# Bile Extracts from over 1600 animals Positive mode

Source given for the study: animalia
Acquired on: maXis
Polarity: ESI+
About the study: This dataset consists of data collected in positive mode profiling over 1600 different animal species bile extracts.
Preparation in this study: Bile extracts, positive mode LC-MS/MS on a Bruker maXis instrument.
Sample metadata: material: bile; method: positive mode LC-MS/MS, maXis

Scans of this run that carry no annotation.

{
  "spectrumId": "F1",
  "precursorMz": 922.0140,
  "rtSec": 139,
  "peakList": [[295.1406,4],[301.0778,30],[301.1402,7],[519.6017,4],[677.9835,6],[789.9980,5],[922.0139,100]]
}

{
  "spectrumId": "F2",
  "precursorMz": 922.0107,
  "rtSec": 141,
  "peakList": [[140.0233,6],[301.0711,39],[302.0386,8],[302.0816,7],[391.0635,5],[512.8525,5],[677.9571,7],[790.0200,6],[922.0212,100]]
}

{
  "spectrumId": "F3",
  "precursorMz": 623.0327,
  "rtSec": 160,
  "peakList": [[289.9453,9],[331.9538,12],[351.9636,8],[393.9685,22],[413.9757,16],[415.9699,14],[455.9893,20],[457.9861,7],[475.9950,22],[477.9886,31],[540.0054,100],[541.0129,11],[558.0183,33],[623.0314,88]]
}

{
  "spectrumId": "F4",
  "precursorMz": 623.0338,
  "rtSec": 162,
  "peakList": [[289.9439,8],[331.9544,12],[351.9591,11],[393.9703,26],[413.9745,12],[415.9723,16],[455.9826,18],[457.9859,7],[475.9939,24],[477.9904,37],[540.0060,98],[541.0063,13],[558.0181,35],[623.0334,100]]
}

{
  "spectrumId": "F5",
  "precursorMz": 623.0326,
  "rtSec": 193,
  "peakList": [[289.9459,9],[331.9507,13],[351.9588,7],[393.9689,24],[413.9769,15],[415.9728,13],[455.9884,18],[475.9941,25],[477.9874,38],[478.9904,7],[540.0049,98],[541.0109,13],[558.0178,33],[623.0339,100]]
}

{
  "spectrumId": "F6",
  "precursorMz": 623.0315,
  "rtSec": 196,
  "peakList": [[289.9444,7],[331.9516,14],[351.9549,10],[353.9576,7],[393.9690,24],[413.9753,14],[415.9724,14],[455.9867,21],[475.9943,25],[477.9904,41],[540.0059,100],[541.0070,12],[558.0165,34],[623.0325,94]]
}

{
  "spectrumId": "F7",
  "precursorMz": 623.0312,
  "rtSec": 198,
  "peakList": [[103.0398,9],[289.9447,8],[331.9530,12],[351.9595,9],[393.9697,22],[413.9748,12],[415.9690,16],[455.9874,21],[475.9940,22],[477.9887,39],[540.0076,100],[541.0107,13],[558.0154,33],[623.0335,93]]
}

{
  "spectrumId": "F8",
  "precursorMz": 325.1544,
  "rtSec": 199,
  "peakList": [[103.0360,87],[109.0808,35],[126.0192,36],[131.0714,37],[133.0853,43],[153.1325,54],[182.0497,39],[203.0779,36],[228.1012,35],[233.0374,100],[238.1118,40],[288.1219,64],[321.1155,42],[325.1537,81]]
}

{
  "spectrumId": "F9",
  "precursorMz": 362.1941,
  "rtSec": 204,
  "peakList": [[133.0894,79],[147.1174,19],[163.0806,17],[177.1125,33],[196.0856,18],[232.0642,20],[235.0976,100],[260.1201,19],[277.0905,17],[342.1465,20],[359.6791,35],[360.1564,58],[360.2115,16],[360.2369,16]]
}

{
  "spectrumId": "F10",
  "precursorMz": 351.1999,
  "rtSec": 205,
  "peakList": [[102.0685,14],[125.0756,13],[133.0880,84],[147.0847,12],[151.1501,13],[177.1131,100],[193.0614,12],[207.1391,24],[208.1416,13],[220.0611,13],[221.1423,36],[292.9948,12],[332.1543,14],[349.1834,12]]
}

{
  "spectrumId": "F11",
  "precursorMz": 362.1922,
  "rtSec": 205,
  "peakList": [[126.0237,26],[133.0870,64],[153.0347,27],[161.1306,29],[175.1134,43],[177.0816,29],[177.1106,84],[199.1135,28],[202.0629,42],[235.0990,100],[261.1332,27],[342.1106,41],[342.1437,43],[359.6917,59]]
}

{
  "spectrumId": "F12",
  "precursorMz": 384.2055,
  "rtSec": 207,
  "peakList": [[111.0750,21],[126.0262,17],[133.0858,50],[141.0206,14],[177.1106,62],[222.1008,18],[251.0950,16],[259.1246,26],[327.0885,24],[337.0916,15],[359.1821,16],[382.1843,21],[382.2414,15],[384.2047,100]]
}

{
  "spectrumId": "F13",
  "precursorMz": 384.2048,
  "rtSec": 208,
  "peakList": [[133.0895,47],[165.0933,8],[177.1137,27],[189.0866,10],[217.1249,10],[235.0981,9],[242.1172,10],[259.1257,15],[275.1018,9],[277.0778,11],[283.1610,10],[307.0059,9],[327.0836,10],[384.2042,100]]
}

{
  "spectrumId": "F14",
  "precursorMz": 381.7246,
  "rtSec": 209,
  "peakList": [[103.0525,31],[109.1033,31],[133.0580,33],[133.0863,100],[159.1065,30],[175.1439,29],[177.1142,96],[189.0986,29],[195.1103,27],[208.0665,32],[221.1235,29],[231.1087,28],[259.1366,43],[283.1776,26]]
}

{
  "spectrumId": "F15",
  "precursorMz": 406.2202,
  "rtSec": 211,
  "peakList": [[133.0838,10],[134.0882,7],[166.0951,10],[177.1125,18],[178.1229,7],[203.1026,8],[219.0996,7],[233.1537,8],[237.1445,8],[243.1242,7],[360.0842,7],[391.2202,6],[404.0749,9],[406.2201,100]]
}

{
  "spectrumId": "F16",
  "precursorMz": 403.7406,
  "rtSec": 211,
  "peakList": [[126.0239,15],[133.0870,64],[165.0874,14],[177.1119,42],[189.0950,19],[203.1046,18],[213.1309,15],[217.1188,21],[221.1419,29],[231.1394,59],[259.1331,100],[260.1322,20],[283.1765,17],[384.1481,18]]
}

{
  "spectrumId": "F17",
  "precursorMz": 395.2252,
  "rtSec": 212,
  "peakList": [[133.0836,33],[148.0050,100],[177.1178,25],[203.1104,12],[205.1123,11],[227.0997,10],[231.1021,32],[233.1209,11],[249.0775,8],[249.1067,23],[251.1678,9],[378.0930,37],[379.1017,12],[393.2160,15]]
}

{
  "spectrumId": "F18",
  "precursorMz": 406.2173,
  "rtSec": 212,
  "peakList": [[106.0772,13],[126.0237,23],[133.0831,22],[170.0542,13],[177.1147,22],[218.0902,18],[220.1319,19],[243.0462,19],[261.1207,15],[351.2075,13],[354.1074,14],[377.1210,15],[404.2123,19],[406.2138,100]]
}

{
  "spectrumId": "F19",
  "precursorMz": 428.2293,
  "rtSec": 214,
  "peakList": [[133.0840,20],[149.0858,10],[149.1358,8],[173.1343,8],[177.1133,22],[185.0990,7],[189.1115,10],[204.1290,10],[237.0288,7],[261.1372,8],[267.9951,9],[282.1521,8],[408.1357,11],[428.2351,100]]
}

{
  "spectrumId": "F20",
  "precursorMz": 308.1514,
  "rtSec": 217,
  "peakList": [[99.0789,5],[126.0239,8],[137.0588,5],[154.0559,7],[155.1447,100],[156.1494,22],[181.0818,6],[183.1408,20],[197.1070,8],[201.1636,7],[210.1094,5],[292.1435,7]]
}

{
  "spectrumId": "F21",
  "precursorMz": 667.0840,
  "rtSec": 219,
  "peakList": [[233.1179,6],[243.0559,7],[248.0371,5],[356.1400,7],[415.9823,6],[439.0883,5],[495.2643,7],[539.9876,8],[540.0257,9],[558.0257,7],[621.9118,8],[622.0300,100],[623.0010,12],[623.0385,15]]
}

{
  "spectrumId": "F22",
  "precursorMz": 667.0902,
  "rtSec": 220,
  "peakList": [[95.0862,4],[139.0204,6],[149.0937,5],[183.1186,4],[407.1121,5],[472.1414,4],[478.0134,5],[491.1418,5],[495.2592,7],[540.0041,9],[621.7742,5],[621.9254,11],[622.0340,100],[623.0356,15]]
}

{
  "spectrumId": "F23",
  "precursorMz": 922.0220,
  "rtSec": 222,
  "peakList": [[109.0699,5],[111.0585,5],[187.1489,5],[313.2663,5],[346.1338,5],[347.1790,5],[362.0883,5],[431.2384,5],[452.2046,5],[468.0181,6],[636.2156,6],[705.1952,5],[778.0989,5],[922.0173,100]]
}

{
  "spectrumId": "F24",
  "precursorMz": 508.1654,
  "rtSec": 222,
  "peakList": [[126.0227,24],[137.0992,9],[149.0935,10],[165.0932,93],[166.0938,11],[181.1004,9],[245.0490,100],[246.0549,15],[253.1938,10],[257.1860,8],[264.1303,31],[276.1304,15],[285.0787,26],[297.2122,10]]
}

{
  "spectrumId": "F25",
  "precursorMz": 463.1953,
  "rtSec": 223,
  "peakList": [[133.0988,9],[133.1256,7],[139.0762,8],[161.1005,6],[201.0715,7],[230.1994,6],[278.1187,6],[300.1292,39],[301.1216,11],[301.1477,11],[317.1743,11],[383.1625,9],[384.1547,10],[463.1896,100]]
}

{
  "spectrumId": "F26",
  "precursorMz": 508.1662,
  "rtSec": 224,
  "peakList": [[126.0250,12],[139.1150,15],[149.0987,10],[159.0993,11],[165.0923,100],[189.1225,11],[208.0693,10],[245.0503,93],[246.0538,16],[264.1254,20],[276.1199,12],[285.0819,16],[285.1897,10],[299.2095,11]]
}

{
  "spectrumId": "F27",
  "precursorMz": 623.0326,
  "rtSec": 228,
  "peakList": [[289.9391,7],[331.9537,16],[351.9621,10],[353.9526,7],[393.9716,26],[413.9780,16],[415.9743,20],[455.9860,22],[475.9911,25],[477.9880,41],[540.0060,100],[541.0092,14],[558.0183,36],[623.0331,99]]
}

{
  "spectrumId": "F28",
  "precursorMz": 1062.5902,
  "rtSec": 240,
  "peakList": [[337.2513,13],[415.3207,7],[433.3289,6],[462.2664,100],[463.2691,29],[464.2680,6],[480.2769,60],[481.2807,17],[498.2871,51],[499.2909,13],[516.2958,27],[517.3011,7],[984.6457,9],[985.6582,5]]
}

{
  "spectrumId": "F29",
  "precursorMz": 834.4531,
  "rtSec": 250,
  "peakList": [[397.3061,12],[415.3187,100],[416.3244,27],[433.3291,100],[434.3338,33],[451.3428,16],[469.3524,23],[473.3245,62],[474.3281,21],[491.3346,86],[492.3346,23],[495.2804,12],[513.2852,20],[571.2882,39]]
}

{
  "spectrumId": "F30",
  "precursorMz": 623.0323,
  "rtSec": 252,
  "peakList": [[289.9435,8],[331.9554,14],[351.9586,8],[393.9712,23],[413.9762,15],[415.9719,14],[455.9875,22],[457.9842,6],[475.9945,23],[477.9905,42],[540.0059,100],[541.0123,13],[558.0162,37],[623.0317,97]]
}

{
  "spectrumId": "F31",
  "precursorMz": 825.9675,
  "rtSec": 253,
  "peakList": [[397.3095,12],[415.3191,97],[416.3231,30],[433.3297,100],[434.3334,31],[435.3370,5],[451.3393,16],[452.3433,5],[469.3505,14],[495.2764,11],[513.2866,17],[514.2912,6],[531.2985,8],[549.3075,8]]
}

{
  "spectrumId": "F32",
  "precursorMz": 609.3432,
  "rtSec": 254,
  "peakList": [[201.1645,6],[213.1658,6],[253.1939,21],[255.2037,6],[361.2936,10],[379.2975,12],[380.3050,7],[397.3102,34],[398.3103,11],[415.2407,7],[415.3191,100],[416.3196,28],[433.3257,31],[434.3362,16]]
}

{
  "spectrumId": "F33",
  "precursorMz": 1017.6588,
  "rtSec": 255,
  "peakList": [[131.0760,7],[253.1996,10],[397.3101,18],[415.3179,100],[416.3187,33],[417.3148,6],[433.2633,10],[433.3275,78],[434.3330,24],[451.3380,21],[469.3492,22],[513.2939,8],[531.3080,6],[937.6946,7]]
}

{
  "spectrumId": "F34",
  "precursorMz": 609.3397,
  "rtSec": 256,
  "peakList": [[159.1025,12],[215.1810,4],[253.1937,22],[254.1922,6],[255.2181,6],[281.2235,7],[379.3031,11],[380.3065,5],[397.3088,41],[398.3125,11],[415.3173,100],[416.3267,31],[433.3275,39],[434.3299,12]]
}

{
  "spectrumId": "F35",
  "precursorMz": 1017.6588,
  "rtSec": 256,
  "peakList": [[159.1055,7],[253.1959,8],[379.2974,6],[397.3041,21],[398.3143,10],[415.3212,100],[416.3226,37],[433.2565,10],[433.3292,74],[434.3398,16],[451.3435,19],[452.3372,7],[469.3496,31],[937.7158,7]]
}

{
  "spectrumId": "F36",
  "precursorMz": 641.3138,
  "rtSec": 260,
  "peakList": [[465.2812,100],[466.2846,26],[467.2848,4],[507.2960,2],[641.3117,19]]
}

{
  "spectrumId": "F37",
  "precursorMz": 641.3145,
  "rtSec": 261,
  "peakList": [[465.2809,100],[466.2853,27],[467.2891,5],[507.2924,1],[641.3131,18]]
}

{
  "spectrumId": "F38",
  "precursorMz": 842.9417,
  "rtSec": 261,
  "peakList": [[397.3066,13],[415.3190,100],[416.3199,27],[433.3317,72],[434.3354,29],[451.3415,13],[469.3520,8],[473.3204,34],[474.3307,12],[491.3350,40],[492.3400,12],[513.2917,19],[571.2916,19],[587.2501,10]]
}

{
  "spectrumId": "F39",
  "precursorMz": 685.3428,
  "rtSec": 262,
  "peakList": [[509.3088,100],[510.3123,26],[511.3142,6],[512.3274,1],[551.3074,1],[685.3397,33]]
}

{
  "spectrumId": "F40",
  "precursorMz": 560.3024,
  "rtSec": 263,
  "peakList": [[253.1953,12],[397.3082,21],[398.3176,6],[415.3190,63],[416.3261,23],[417.3204,6],[433.3305,16],[434.3339,6],[473.3187,42],[474.3220,11],[475.3269,5],[491.3351,100],[492.3384,25],[493.3454,7]]
}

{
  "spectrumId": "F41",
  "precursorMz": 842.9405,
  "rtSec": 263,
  "peakList": [[397.3069,10],[415.3181,100],[416.3188,37],[433.3316,75],[434.3391,25],[451.3417,8],[469.3564,8],[473.3241,40],[474.3305,11],[491.3335,63],[492.3386,17],[513.2832,16],[571.2648,12],[571.2979,19]]
}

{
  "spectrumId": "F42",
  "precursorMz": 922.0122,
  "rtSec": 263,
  "peakList": [[415.3201,56],[416.3227,14],[433.3301,61],[434.3323,19],[451.3430,9],[473.3235,15],[491.3361,30],[495.2867,7],[513.2814,14],[514.2892,8],[531.3014,9],[549.3076,14],[571.2986,16],[922.0141,100]]
}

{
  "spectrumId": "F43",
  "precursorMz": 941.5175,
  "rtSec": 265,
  "peakList": [[129.1285,9],[141.0195,5],[199.1718,5],[217.1809,6],[253.1957,8],[379.2962,5],[397.3082,18],[398.3157,5],[415.3183,100],[416.3221,26],[433.3238,56],[434.3356,17],[491.3263,5],[513.2961,6]]
}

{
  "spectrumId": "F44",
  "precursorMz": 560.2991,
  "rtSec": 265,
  "peakList": [[159.1046,8],[253.1941,11],[281.2222,7],[397.3075,23],[415.3212,71],[416.3179,17],[433.3323,28],[434.3269,7],[473.3199,57],[474.3289,18],[491.2558,10],[491.3331,100],[492.3348,38],[493.3351,6]]
}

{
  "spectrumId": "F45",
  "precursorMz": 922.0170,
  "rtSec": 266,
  "peakList": [[415.3189,47],[416.3264,9],[433.3270,39],[434.3324,17],[451.3430,12],[452.3536,7],[469.3451,8],[473.3173,17],[474.3314,7],[491.3288,19],[513.2983,11],[531.3038,9],[571.2849,13],[922.0085,100]]
}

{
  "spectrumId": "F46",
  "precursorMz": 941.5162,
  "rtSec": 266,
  "peakList": [[111.1172,5],[129.1291,9],[217.1808,6],[253.1965,7],[397.3097,14],[398.3102,6],[415.2331,8],[415.3207,100],[416.3207,26],[417.3181,5],[433.3300,73],[434.3305,19],[495.2720,6],[513.2800,8]]
}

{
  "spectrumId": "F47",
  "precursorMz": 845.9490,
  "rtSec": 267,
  "peakList": [[397.3224,12],[415.3203,100],[416.3261,33],[433.3292,76],[434.3299,23],[469.3562,14],[473.3224,47],[474.3239,20],[491.3339,84],[492.3279,26],[513.2798,13],[571.2827,45],[572.2923,21],[587.2559,15]]
}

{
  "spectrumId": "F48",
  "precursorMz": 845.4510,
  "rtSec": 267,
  "peakList": [[397.3081,30],[415.2667,15],[415.3229,100],[416.3224,34],[433.3343,69],[434.3232,27],[451.3492,10],[469.3535,11],[473.3260,52],[474.3204,22],[491.3354,86],[492.3390,31],[571.2924,43],[572.2963,14]]
}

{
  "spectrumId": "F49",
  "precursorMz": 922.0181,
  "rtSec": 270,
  "peakList": [[179.0959,6],[224.0388,6],[249.1089,5],[415.3063,11],[416.3314,8],[433.3419,8],[434.2916,6],[473.3365,10],[491.3297,29],[493.3253,8],[549.3113,7],[587.2518,9],[593.2764,6],[922.0159,100]]
}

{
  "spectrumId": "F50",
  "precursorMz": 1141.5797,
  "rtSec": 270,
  "peakList": [[415.3195,19],[433.3251,18],[473.3126,15],[474.3306,9],[491.3334,23],[571.2936,10],[572.2986,18],[575.2574,13],[593.2743,100],[594.2775,38],[595.2859,9],[1061.6379,23],[1062.6243,17],[1063.6223,8]]
}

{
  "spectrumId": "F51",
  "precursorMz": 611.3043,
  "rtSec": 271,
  "peakList": [[157.1079,6],[253.1964,15],[281.2136,8],[397.3057,17],[415.2324,8],[415.3159,35],[416.3156,8],[417.3322,6],[433.3303,10],[435.1478,6],[435.2718,100],[436.2687,28],[477.2897,6],[587.2457,6]]
}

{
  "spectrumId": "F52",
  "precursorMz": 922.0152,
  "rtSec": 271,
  "peakList": [[159.0956,6],[245.2298,5],[397.3121,10],[415.3289,15],[416.3220,6],[433.3371,8],[473.3231,13],[475.3210,6],[491.3313,18],[492.3336,11],[587.2611,5],[593.2791,8],[789.9973,5],[922.0038,100]]
}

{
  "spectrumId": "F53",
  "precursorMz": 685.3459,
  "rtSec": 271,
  "peakList": [[104.1101,5],[221.2278,7],[227.1534,5],[239.2398,8],[390.1943,9],[391.2004,5],[415.3057,6],[507.2807,6],[509.3120,100],[510.3087,30],[587.2646,13],[588.2582,5],[622.0289,10],[685.3397,40]]
}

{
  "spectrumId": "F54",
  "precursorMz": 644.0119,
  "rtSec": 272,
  "peakList": [[167.1176,6],[253.1434,6],[291.1741,6],[465.2841,100],[466.2820,26],[467.2756,7],[467.3664,6],[469.2825,6],[471.3205,8],[491.3432,7],[587.2552,8],[641.3184,16],[642.3296,7],[644.0209,6]]
}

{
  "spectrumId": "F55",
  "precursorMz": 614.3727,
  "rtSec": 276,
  "peakList": [[130.0506,100],[162.0214,33],[180.0314,13],[253.1927,30],[281.2304,16],[363.3041,41],[364.3091,11],[381.3095,25],[413.2864,66],[414.2881,21],[431.2961,34],[435.2691,13],[560.3387,18],[578.3475,12]]
}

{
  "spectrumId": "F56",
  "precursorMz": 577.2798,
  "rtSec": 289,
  "peakList": [[136.0897,2],[142.9390,14],[145.1052,2],[149.1305,2],[165.0881,2],[175.1511,2],[203.1747,2],[245.0459,2],[297.2495,2],[363.2838,3],[397.3109,1],[457.3279,2],[575.2576,5],[577.2780,100]]
}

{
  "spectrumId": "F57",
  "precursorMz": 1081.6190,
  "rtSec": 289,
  "peakList": [[399.3258,38],[415.3238,65],[416.3188,25],[417.3347,100],[418.3384,34],[433.3290,99],[434.3297,22],[451.3378,26],[470.3789,24],[475.3433,31],[479.2831,28],[497.2910,59],[515.3044,19],[555.2922,24]]
}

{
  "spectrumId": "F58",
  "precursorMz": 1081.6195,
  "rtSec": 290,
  "peakList": [[399.3202,34],[415.3195,80],[416.3201,29],[417.3350,100],[418.3340,28],[433.3311,87],[434.3398,20],[451.3452,22],[469.3409,19],[470.3745,20],[475.3411,33],[479.2828,28],[497.2926,61],[498.2897,22]]
}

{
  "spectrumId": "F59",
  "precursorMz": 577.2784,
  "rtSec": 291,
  "peakList": [[142.9407,11],[163.1537,1],[165.0919,6],[210.0272,3],[275.0419,1],[379.2963,2],[397.2889,1],[399.2876,1],[401.2232,2],[457.3187,2],[461.3012,2],[476.3485,1],[575.2592,4],[577.2772,100]]
}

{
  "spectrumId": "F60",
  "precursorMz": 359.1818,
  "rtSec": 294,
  "peakList": [[105.0702,8],[107.0853,7],[133.1018,16],[138.0280,6],[147.0860,5],[159.1211,5],[188.7953,7],[221.1190,9],[232.1674,6],[235.0856,7],[281.1230,6],[341.1419,11],[342.1544,6],[359.1836,100]]
}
